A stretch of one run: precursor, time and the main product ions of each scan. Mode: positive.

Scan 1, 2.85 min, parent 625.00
mz,intensity
84.959,24
201.046,12
261.131,100
262.134,10
279.094,14

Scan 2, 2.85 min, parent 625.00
mz,intensity
84.960,51
96.961,9
97.969,9
114.091,5
116.977,6
201.048,23
261.131,100
262.134,8
279.094,22
301.077,6

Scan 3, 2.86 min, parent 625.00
mz,intensity
84.960,100
96.962,17
97.969,17
98.963,5
100.076,7
114.091,8
116.977,11
117.936,5
140.073,7
201.047,39
202.050,5
261.131,83
262.136,6
279.094,42
301.076,7
303.139,5

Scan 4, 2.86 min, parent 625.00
mz,intensity
84.960,100
88.984,5
96.961,11
97.969,23
98.965,7
100.077,5
100.933,6
114.091,5
116.977,11
117.935,6
140.068,10
144.083,5
201.047,42
229.144,5
261.132,41
279.093,50
280.097,10
301.078,11

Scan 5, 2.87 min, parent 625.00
mz,intensity
84.960,100
96.962,17
97.969,19
98.964,6
100.077,4
114.092,5
116.976,12
117.935,5
140.068,10
201.046,49
202.051,5
261.132,21
279.093,41
280.096,5
301.073,9

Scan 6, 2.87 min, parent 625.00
mz,intensity
77.040,4
84.960,100
91.056,4
96.961,19
97.969,18
102.014,4
116.977,9
117.934,7
140.069,8
201.047,48
202.053,7
229.142,6
261.132,12
279.093,51
280.098,7
301.077,8
303.146,4

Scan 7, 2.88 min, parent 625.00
mz,intensity
84.960,100
91.055,5
96.960,16
97.969,18
98.963,9
107.049,6
116.976,12
117.936,8
118.088,5
120.955,5
140.068,11
142.909,5
201.047,51
229.141,6
261.134,13
279.093,52
280.099,7
301.076,9

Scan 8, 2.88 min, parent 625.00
mz,intensity
84.960,100
91.057,6
96.961,14
97.969,21
98.961,6
100.076,4
110.008,4
116.978,17
117.934,6
140.067,9
144.081,6
201.047,63
202.046,5
229.142,5
261.131,7
279.095,65
280.100,10
301.076,12

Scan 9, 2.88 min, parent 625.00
mz,intensity
72.937,4
84.960,100
91.053,4
96.961,18
97.969,20
98.961,4
100.076,6
107.048,4
116.978,11
117.934,5
140.068,10
201.046,41
202.049,4
261.130,7
279.095,44
280.096,8
301.071,5
301.085,7

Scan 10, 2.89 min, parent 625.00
mz,intensity
84.960,100
91.054,5
96.961,13
97.969,23
98.962,6
100.075,5
116.977,13
117.936,7
135.045,5
140.069,11
142.907,5
201.047,44
202.052,5
261.132,6
279.094,47
280.093,5
301.075,7
303.145,5

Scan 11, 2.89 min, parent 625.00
mz,intensity
72.938,4
84.960,100
91.054,5
96.961,12
97.969,17
98.962,4
100.077,7
116.975,10
138.964,5
140.068,8
141.959,5
201.047,50
202.049,4
229.143,4
279.093,48
280.098,7
301.075,8
303.144,5

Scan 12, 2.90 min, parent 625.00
mz,intensity
72.939,5
84.960,100
91.055,4
96.961,17
97.969,18
98.962,5
110.011,4
116.976,10
117.935,6
118.088,5
140.069,7
201.046,53
202.050,5
229.140,6
261.134,4
279.093,46
280.098,9
301.075,9

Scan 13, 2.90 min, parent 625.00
mz,intensity
84.960,100
96.961,14
97.969,21
98.962,5
116.977,8
135.046,5
138.965,5
140.071,10
201.047,52
202.050,4
229.142,5
279.093,52
280.098,6
301.077,13

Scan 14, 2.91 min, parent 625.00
mz,intensity
84.960,100
96.961,13
97.970,17
98.964,5
100.077,5
116.974,8
116.981,5
117.936,6
140.070,6
201.048,47
229.144,5
261.133,4
279.094,45
280.096,6
301.075,8
303.141,6

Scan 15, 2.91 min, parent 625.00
mz,intensity
84.960,100
96.961,18
97.970,23
98.967,5
110.010,4
116.977,11
117.937,5
125.987,4
140.070,10
141.960,4
142.906,4
201.047,49
202.053,5
229.142,5
279.093,46
280.098,7
301.076,11
303.143,7

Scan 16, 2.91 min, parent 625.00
mz,intensity
84.960,100
91.056,4
96.962,14
97.970,20
98.965,6
100.076,6
107.049,5
116.975,8
117.936,5
140.070,5
158.096,5
201.047,56
202.053,6
279.094,47
280.100,7
301.076,9
303.145,6

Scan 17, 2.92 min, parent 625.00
mz,intensity
84.960,100
91.054,5
96.962,15
97.969,18
98.963,6
100.077,6
110.011,5
116.977,11
117.935,5
118.086,4
140.070,9
201.047,43
229.147,5
279.094,48
280.096,5
301.076,8
303.141,6

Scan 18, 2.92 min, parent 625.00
mz,intensity
84.960,100
96.962,17
97.970,23
98.962,5
100.073,5
116.975,10
117.934,5
118.086,5
140.068,9
142.907,5
156.044,5
158.096,5
201.046,37
229.141,8
279.094,54
280.097,9
301.076,9
303.142,6

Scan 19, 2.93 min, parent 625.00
mz,intensity
84.960,100
96.962,14
97.968,16
98.959,4
100.076,6
116.975,11
135.044,4
140.069,10
142.908,6
158.098,4
201.046,50
229.143,6
279.095,46
280.098,9
301.076,10
303.139,5
303.151,5

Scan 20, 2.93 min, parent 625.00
mz,intensity
84.960,100
96.962,15
97.969,17
100.075,5
116.976,9
140.069,7
142.907,5
201.047,43
202.051,4
229.142,6
279.094,45
280.100,9
301.074,8
303.142,6
319.136,5

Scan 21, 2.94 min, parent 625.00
mz,intensity
72.938,5
84.960,100
96.961,14
97.969,22
98.963,5
100.076,6
116.977,7
125.987,6
140.069,10
141.959,5
201.047,51
202.051,5
229.141,6
279.094,61
280.097,6
301.076,10
303.144,9
319.137,5

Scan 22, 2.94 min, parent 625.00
mz,intensity
84.960,100
96.961,18
97.969,16
98.960,5
100.075,6
116.976,12
117.934,4
120.953,4
140.067,9
201.047,46
229.142,6
279.093,41
280.094,6
301.076,9
303.144,10
319.142,4

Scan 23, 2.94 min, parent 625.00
mz,intensity
84.960,100
96.962,15
97.969,19
98.962,4
100.076,5
116.977,8
140.069,11
142.908,4
158.096,4
201.047,45
279.094,41
280.099,7
301.077,8
303.142,9
319.137,7

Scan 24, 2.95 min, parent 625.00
mz,intensity
72.937,4
84.960,100
96.960,14
96.965,7
97.969,18
100.077,5
115.054,4
116.976,7
117.936,7
140.071,5
158.099,7
201.047,42
229.142,5
279.093,45
280.100,4
301.075,7
303.142,11
319.139,7

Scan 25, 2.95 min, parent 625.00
mz,intensity
72.939,5
77.039,4
84.960,100
91.056,5
96.961,15
97.969,20
98.961,6
116.977,10
140.068,7
158.096,5
201.046,39
229.142,6
279.094,39
280.101,7
301.076,10
303.143,9
319.140,6

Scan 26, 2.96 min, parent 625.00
mz,intensity
84.960,100
88.983,4
91.054,4
96.962,16
97.969,17
97.974,6
98.962,5
116.978,13
140.069,10
201.047,43
229.142,5
279.093,41
280.100,5
301.075,8
303.143,9
319.138,8

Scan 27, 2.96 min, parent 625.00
mz,intensity
84.960,100
96.961,17
97.969,20
100.076,4
116.974,8
116.982,5
140.068,10
201.047,44
229.141,6
279.094,44
280.100,6
301.076,7
303.143,10
319.137,7

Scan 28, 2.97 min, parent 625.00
mz,intensity
84.960,100
96.961,18
97.969,18
100.076,5
116.977,12
117.933,4
140.069,9
142.907,4
201.046,49
202.050,5
229.139,4
279.094,50
280.097,7
301.078,11
303.141,8
305.161,7
319.136,9

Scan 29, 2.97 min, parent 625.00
mz,intensity
72.939,5
84.960,100
96.961,16
97.968,19
98.961,6
107.053,4
116.977,10
117.936,6
140.068,9
201.047,49
202.052,5
229.141,6
279.094,58
280.098,9
301.078,12
303.141,11
305.159,4
319.139,8

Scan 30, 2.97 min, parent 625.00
mz,intensity
84.960,100
96.961,16
97.970,17
98.961,5
100.076,5
116.977,10
117.934,4
124.897,4
140.069,7
201.046,44
229.144,6
279.094,41
280.097,7
301.074,11
301.089,4
303.139,7
305.163,4
319.138,9

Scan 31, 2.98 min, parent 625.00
mz,intensity
84.960,100
96.962,16
97.969,16
98.963,6
100.076,5
116.977,12
117.936,4
140.070,9
201.047,48
202.050,4
229.140,5
279.094,44
280.095,6
301.077,12
303.143,8
305.161,7
319.139,7

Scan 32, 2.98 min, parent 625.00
mz,intensity
84.960,100
91.055,5
96.962,17
97.969,18
98.962,5
110.009,4
116.976,11
117.935,5
140.070,8
201.046,50
229.139,5
279.094,56
280.095,9
301.077,10
303.144,5
305.162,5
319.136,12

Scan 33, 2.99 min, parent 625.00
mz,intensity
84.960,100
96.962,18
97.969,14
98.962,5
100.076,5
100.933,4
110.012,5
116.975,8
117.935,5
135.044,5
140.068,6
201.047,43
229.142,5
279.094,41
280.093,6
301.077,8
305.158,11
319.138,19

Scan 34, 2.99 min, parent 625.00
mz,intensity
84.960,100
96.961,15
97.969,20
98.960,4
98.966,4
116.976,12
117.936,7
125.988,5
140.070,10
201.046,47
202.047,5
249.157,5
279.093,42
280.099,7
301.075,10
303.140,7
305.161,12
319.138,21

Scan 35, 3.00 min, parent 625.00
mz,intensity
72.938,5
84.960,100
91.055,4
96.962,14
97.969,17
98.962,5
116.977,9
117.935,4
140.067,5
201.047,44
202.052,5
229.143,5
249.158,18
279.094,44
280.097,7
301.076,9
305.157,12
319.137,23

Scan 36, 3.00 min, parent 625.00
mz,intensity
84.960,100
96.961,17
97.969,19
100.113,9
110.010,5
116.976,8
117.936,6
140.069,8
201.047,45
202.051,5
229.143,6
249.158,34
250.160,5
279.094,48
280.097,9
301.076,10
305.158,15
319.137,27

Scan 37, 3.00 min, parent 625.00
mz,intensity
84.960,100
96.961,17
97.969,20
98.962,6
100.112,10
116.975,8
116.981,5
118.087,6
125.987,6
140.068,11
201.047,41
249.157,61
250.165,7
279.094,44
280.097,5
301.077,8
305.158,17
319.137,18

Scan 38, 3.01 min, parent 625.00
mz,intensity
84.960,85
96.961,10
97.969,16
98.961,6
100.113,16
116.978,9
117.934,5
140.069,6
201.046,32
229.138,5
249.158,100
250.161,9
279.094,40
280.099,7
301.077,6
305.157,19
319.138,10

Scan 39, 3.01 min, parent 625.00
mz,intensity
84.960,48
96.961,7
97.969,8
100.113,15
116.978,6
201.047,26
249.158,100
250.160,12
279.094,25
305.158,15
319.137,6

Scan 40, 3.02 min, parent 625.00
mz,intensity
84.960,37
96.961,6
97.969,7
100.112,16
201.048,16
249.158,100
250.161,11
279.094,18
305.157,10

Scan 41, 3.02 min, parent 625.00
mz,intensity
84.960,28
97.969,4
100.112,14
201.047,12
249.158,100
250.161,13
279.094,13
305.157,9

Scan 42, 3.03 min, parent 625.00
mz,intensity
84.960,19
97.970,5
100.112,14
201.047,11
249.158,100
250.162,12
279.094,11
305.158,9

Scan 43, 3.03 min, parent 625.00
mz,intensity
84.960,19
100.113,15
201.047,9
249.158,100
250.161,13
279.094,8
305.157,8

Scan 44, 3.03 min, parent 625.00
mz,intensity
84.960,17
100.112,15
201.047,7
249.158,100
250.161,10
279.095,8
305.158,10

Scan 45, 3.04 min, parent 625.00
mz,intensity
84.960,18
100.113,15
201.047,10
249.158,100
250.161,12
279.094,9
305.158,12

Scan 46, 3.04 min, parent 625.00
mz,intensity
84.960,17
100.112,14
201.047,9
249.158,100
250.161,12
279.094,8
305.158,14

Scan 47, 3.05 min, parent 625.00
mz,intensity
84.960,17
100.113,14
201.047,8
249.158,100
250.161,11
279.094,10
305.158,15

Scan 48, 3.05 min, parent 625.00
mz,intensity
84.960,18
100.112,13
201.047,8
249.158,100
250.161,12
279.093,8
305.157,16

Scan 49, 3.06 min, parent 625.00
mz,intensity
84.960,15
100.112,15
201.046,6
249.158,100
250.161,13
279.095,7
305.158,16

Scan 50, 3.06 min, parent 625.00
mz,intensity
84.960,13
100.112,16
201.047,7
249.157,100
250.161,12
279.093,6
305.157,13

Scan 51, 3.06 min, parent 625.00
mz,intensity
84.960,11
100.112,14
201.047,4
249.157,100
250.161,12
279.094,4
305.157,13

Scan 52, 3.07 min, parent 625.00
mz,intensity
84.960,10
100.112,14
249.158,100
250.160,12
305.157,12

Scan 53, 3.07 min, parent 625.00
mz,intensity
84.960,10
100.113,15
201.047,4
249.158,100
250.161,12
305.157,12

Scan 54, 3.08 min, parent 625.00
mz,intensity
84.960,10
100.112,15
201.047,5
249.158,100
250.161,13
279.093,5
305.157,15

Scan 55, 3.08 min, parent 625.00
mz,intensity
84.960,14
100.112,14
201.047,6
249.158,100
250.161,13
279.094,6
305.158,21

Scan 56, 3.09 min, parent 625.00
mz,intensity
84.960,22
100.112,15
201.047,11
249.158,100
250.161,11
279.093,10
305.158,36

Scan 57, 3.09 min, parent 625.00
mz,intensity
84.960,48
96.962,9
97.969,9
100.112,15
116.978,5
140.069,5
201.047,22
249.157,100
250.162,13
279.093,23
305.157,80
306.161,9

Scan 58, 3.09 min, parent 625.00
mz,intensity
84.960,61
96.961,10
97.970,10
100.112,8
116.979,5
140.068,5
201.046,26
249.158,59
279.094,29
301.074,5
305.157,100
306.163,9

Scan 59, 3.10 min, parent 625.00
mz,intensity
84.960,56
96.961,8
97.969,9
116.977,7
140.068,5
201.046,27
249.158,24
279.094,31
301.076,5
305.158,100
306.160,11

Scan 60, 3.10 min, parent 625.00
mz,intensity
84.960,57
96.962,8
97.969,11
116.976,5
201.047,22
249.158,8
279.093,25
301.076,5
305.157,100
306.160,10

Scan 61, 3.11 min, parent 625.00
mz,intensity
84.960,49
96.962,7
97.968,9
116.977,5
140.068,4
201.048,28
249.159,5
279.095,23
280.097,4
301.077,5
305.158,100
306.161,10

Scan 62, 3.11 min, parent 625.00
mz,intensity
84.960,45
96.962,6
97.969,9
98.963,4
116.977,5
140.069,5
201.047,20
279.094,21
280.099,5
301.076,5
305.158,100
306.162,10

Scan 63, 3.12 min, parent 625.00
mz,intensity
84.960,42
96.961,7
97.970,8
116.976,4
201.046,20
279.095,24
301.077,5
305.158,100
306.163,8

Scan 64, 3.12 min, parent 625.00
mz,intensity
84.960,41
96.962,5
97.969,7
116.977,4
201.047,20
279.095,21
305.158,100
306.161,8

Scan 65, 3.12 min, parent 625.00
mz,intensity
84.960,40
96.961,5
97.969,7
140.068,5
201.047,22
279.094,21
305.157,100
306.162,10
319.139,5

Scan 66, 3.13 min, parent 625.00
mz,intensity
84.960,41
96.962,7
97.969,8
130.160,5
201.046,19
279.094,22
280.099,5
305.157,100
306.160,9
319.137,6

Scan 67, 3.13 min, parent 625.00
mz,intensity
84.960,36
96.961,5
97.969,7
116.977,5
201.047,17
279.093,18
305.157,100
306.161,11
319.137,6

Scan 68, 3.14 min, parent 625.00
mz,intensity
84.960,27
97.968,4
201.046,12
279.094,12
305.157,100
306.161,10
319.139,4

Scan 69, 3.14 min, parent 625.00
mz,intensity
84.960,19
201.047,10
279.095,9
305.158,100
306.161,11

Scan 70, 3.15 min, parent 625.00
mz,intensity
84.960,15
201.046,7
279.094,7
305.158,100
306.161,12

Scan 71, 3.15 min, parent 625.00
mz,intensity
84.960,15
201.047,8
279.093,8
305.157,100
306.161,13

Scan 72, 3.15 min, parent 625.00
mz,intensity
84.960,20
201.047,9
279.095,10
305.158,100
306.161,10

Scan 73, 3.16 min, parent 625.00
mz,intensity
84.960,33
96.961,5
97.969,5
201.047,18
279.094,16
305.158,100
306.162,11

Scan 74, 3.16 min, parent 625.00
mz,intensity
84.960,66
96.962,8
97.969,12
116.976,7
120.056,6
140.067,5
201.047,32
279.093,35
280.097,6
301.078,9
305.158,100
306.159,7

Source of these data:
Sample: method: UPLC T3 column, positive mode, Q-TOF DIA; run type: blank
Dataset: CoverCrop RootExudates LCMS/MS DIA
Repository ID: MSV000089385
